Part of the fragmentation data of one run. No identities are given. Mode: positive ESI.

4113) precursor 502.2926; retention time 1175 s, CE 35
s (> 30 %) | 236.074
m (5–30 %) | 179.090 250.142 484.312 485.254

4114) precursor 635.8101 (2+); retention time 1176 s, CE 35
s (> 30 %) | 370.211 388.086 618.171
m (5–30 %) | 217.216 221.268 248.302 276.109 353.108 369.175 397.219 415.195 423.221 473.411 474.186 539.864 582.016 591.529 600.275 603.168 617.193 626.754
w (≤ 5 %) | 213.204 247.138 333.798 504.522 554.719 592.373 604.136

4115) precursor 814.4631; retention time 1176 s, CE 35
s (> 30 %) | 754.422
m (5–30 %) | 574.380 592.407
w (≤ 5 %) | 634.318

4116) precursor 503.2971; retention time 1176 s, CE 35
s (> 30 %) | 236.165 237.160 486.375
m (5–30 %) | 179.028 250.131 251.196 485.336
w (≤ 5 %) | 308.242

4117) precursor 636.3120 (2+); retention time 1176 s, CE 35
s (> 30 %) | 370.105 388.163 618.164
m (5–30 %) | 217.157 276.054 352.218 474.186 582.173 600.194
w (≤ 5 %) | 263.219 564.270

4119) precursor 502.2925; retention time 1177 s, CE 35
s (> 30 %) | 236.157
m (5–30 %) | 179.081 250.203 484.382 485.289
w (≤ 5 %) | 307.314

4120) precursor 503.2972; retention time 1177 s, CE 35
s (> 30 %) | 236.141 237.180 486.277
m (5–30 %) | 179.116 250.153 251.271 485.297
w (≤ 5 %) | 180.150 308.141

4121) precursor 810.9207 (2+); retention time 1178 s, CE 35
s (> 30 %) | 679.778 680.565 736.309 736.980 1164.473
m (5–30 %) | 666.049 722.363 723.065 727.828 787.890 788.618 792.887 793.606 994.391 1065.478 1066.467 1165.457 1221.437 1222.433
w (≤ 5 %) | 308.268 801.732

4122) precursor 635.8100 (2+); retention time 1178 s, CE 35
s (> 30 %) | 370.047 618.221
m (5–30 %) | 217.026 221.218 258.135 276.127 369.015 388.201 397.322 415.229 474.304 564.350 599.957 603.573 604.408 617.294
w (≤ 5 %) | 247.336 334.212 387.425 554.551 581.439 598.935 806.515

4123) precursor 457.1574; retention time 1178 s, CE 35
s (> 30 %) | 439.126
m (5–30 %) | 227.223 259.159 294.898 325.073 357.189 395.397 413.258 425.125 440.268 448.715
w (≤ 5 %) | 212.932 281.064 330.068 353.995 383.391 422.175

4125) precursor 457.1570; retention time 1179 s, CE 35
s (> 30 %) | 294.759 413.204 425.279 439.246
m (5–30 %) | 158.164 162.817 204.844 223.111 238.866 252.948 259.088 271.076 281.216 288.897 293.982 298.167 305.236 307.306 309.091 315.338 324.872 350.182 351.229 353.189 355.235 365.035 367.067 393.175 395.112 402.933 409.122 417.315 429.282 436.811 440.126 449.327

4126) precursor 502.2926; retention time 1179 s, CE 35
s (> 30 %) | 236.145
m (5–30 %) | 179.048 250.213 484.397 485.288
w (≤ 5 %) | 307.246

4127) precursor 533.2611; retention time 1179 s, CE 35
s (> 30 %) | 209.080 341.189 370.884 515.181
m (5–30 %) | 191.200 267.281 268.170 322.176 340.278 351.951 353.358 437.180 464.478 466.968 484.160 496.792 497.767 500.215 501.200 514.349
w (≤ 5 %) | 371.784 430.211 469.264 488.225 516.170 524.397

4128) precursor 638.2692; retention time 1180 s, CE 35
s (> 30 %) | 295.023 324.978 456.768
m (5–30 %) | 240.989 259.052 270.947 288.977 324.315 390.254 620.155
w (≤ 5 %) | 474.064

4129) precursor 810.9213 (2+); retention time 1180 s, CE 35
s (> 30 %) | 680.039 736.303 736.970 788.030
m (5–30 %) | 666.045 680.929 722.587 789.012 793.262 793.874 994.400 1065.435 1066.607 1164.494 1165.478 1221.522 1222.586
w (≤ 5 %) | 308.319 723.483 727.550 801.576

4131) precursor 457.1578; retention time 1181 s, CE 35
s (> 30 %) | 295.061 421.102 429.344 439.308
m (5–30 %) | 157.046 161.039 162.996 187.069 229.228 256.102 258.945 276.055 277.290 289.312 298.343 299.155 304.797 307.147 325.011 355.345 358.272 385.757 386.439 391.753 403.155 415.402 422.199 428.207 439.984 448.843
w (≤ 5 %) | 393.172

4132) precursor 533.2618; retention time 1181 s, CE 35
s (> 30 %) | 209.199 285.177 340.301 341.220 353.197 371.304 451.925 515.185
m (5–30 %) | 191.017 288.986 292.190 321.843 323.081 344.373 367.238 376.776 402.371 418.983 430.105 433.097 455.265 466.418 468.450 469.265 480.424 483.719 487.139 497.670 500.664 501.287 504.031 505.144 511.804 516.651 522.339 523.571

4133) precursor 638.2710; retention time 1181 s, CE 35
s (> 30 %) | 294.977 324.883 456.802
m (5–30 %) | 241.006 258.920 271.079 288.758 390.304 456.175
w (≤ 5 %) | 222.989 620.114

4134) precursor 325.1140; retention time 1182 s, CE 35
s (> 30 %) | 163.041 268.140 269.183
m (5–30 %) | 145.132 270.932 289.076 307.199
w (≤ 5 %) | 127.017

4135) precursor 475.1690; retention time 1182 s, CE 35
s (> 30 %) | 264.240 275.260 307.312 313.145 355.142 378.823 386.169 387.058 438.886 456.873 457.476 465.754 466.479 467.277
m (5–30 %) | 184.035 230.242 236.263 245.228 267.218 272.053 286.791 292.316 293.042 295.173 315.164 333.215 350.217 357.439 359.720 360.955 376.355 393.351 397.274 405.288 443.016 458.076

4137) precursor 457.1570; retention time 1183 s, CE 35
s (> 30 %) | 295.089 325.098 421.262 439.146
m (5–30 %) | 163.145 165.882 205.095 225.134 270.910 281.201 291.688 306.339 323.343 326.020 393.010 402.841 413.108 422.155 425.320 448.831
w (≤ 5 %) | 143.926 224.166 351.202 396.943 411.212 423.762

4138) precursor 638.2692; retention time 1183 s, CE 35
s (> 30 %) | 294.943 324.938 456.765
m (5–30 %) | 240.966 259.065 270.999 288.944 390.252 420.876

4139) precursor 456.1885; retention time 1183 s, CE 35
s (> 30 %) | 204.180 438.220
m (5–30 %) | 144.110 162.139 186.167 276.254 288.144 294.088 306.177 324.178 336.201 366.206 420.202
w (≤ 5 %) | 258.222

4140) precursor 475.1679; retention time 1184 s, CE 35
s (> 30 %) | 195.144 199.050 243.086 295.146 363.795 368.785 377.299 379.159 385.989 387.396 404.378 408.163 419.498 421.345 456.923 458.066 460.445 465.807 466.873
m (5–30 %) | 186.065 207.125 223.109 279.109 288.286 293.271 300.947 313.368 324.768 327.319 346.361 355.158 393.377 398.285 415.164 447.252 448.114

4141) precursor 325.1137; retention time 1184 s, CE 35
s (> 30 %) | 268.155 269.203
m (5–30 %) | 127.151 145.032 162.927 271.041 289.049 307.047
w (≤ 5 %) | 212.095

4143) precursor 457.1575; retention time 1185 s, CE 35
s (> 30 %) | 205.253 295.208 325.226 413.182 439.242
m (5–30 %) | 161.142 162.932 260.998 277.281 288.925 294.346 306.177 307.235 318.359 324.106 327.370 351.123 397.135 404.108 449.328
w (≤ 5 %) | 147.171 159.095 240.960 258.881 314.072 315.375 375.356 393.260

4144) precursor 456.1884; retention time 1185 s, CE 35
s (> 30 %) | 204.129 438.152
m (5–30 %) | 162.128 186.196 276.171 294.089 306.249 324.185 336.257 420.307
w (≤ 5 %) | 158.161 366.194

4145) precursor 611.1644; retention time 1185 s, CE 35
s (> 30 %) | 397.239 398.263 448.199 449.192 578.179
m (5–30 %) | 195.118 196.130 236.177 365.175 366.223 369.243 399.216 436.292 437.159 450.152 579.337 592.374 593.362
w (≤ 5 %) | 368.242

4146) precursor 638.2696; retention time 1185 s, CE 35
s (> 30 %) | 295.032 324.949 456.796
m (5–30 %) | 241.094 259.011 270.997 288.864 390.135 456.163 620.283
w (≤ 5 %) | 269.166

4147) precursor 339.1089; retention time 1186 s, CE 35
s (> 30 %) | 147.046

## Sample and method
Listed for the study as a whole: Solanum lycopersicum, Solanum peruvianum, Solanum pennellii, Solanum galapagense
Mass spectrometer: LTQ-FT (Thermo Fisher Scientific)
Sample: organism: Solanum habrochaites; cultivar: LA1777; tissue: fruit
Title: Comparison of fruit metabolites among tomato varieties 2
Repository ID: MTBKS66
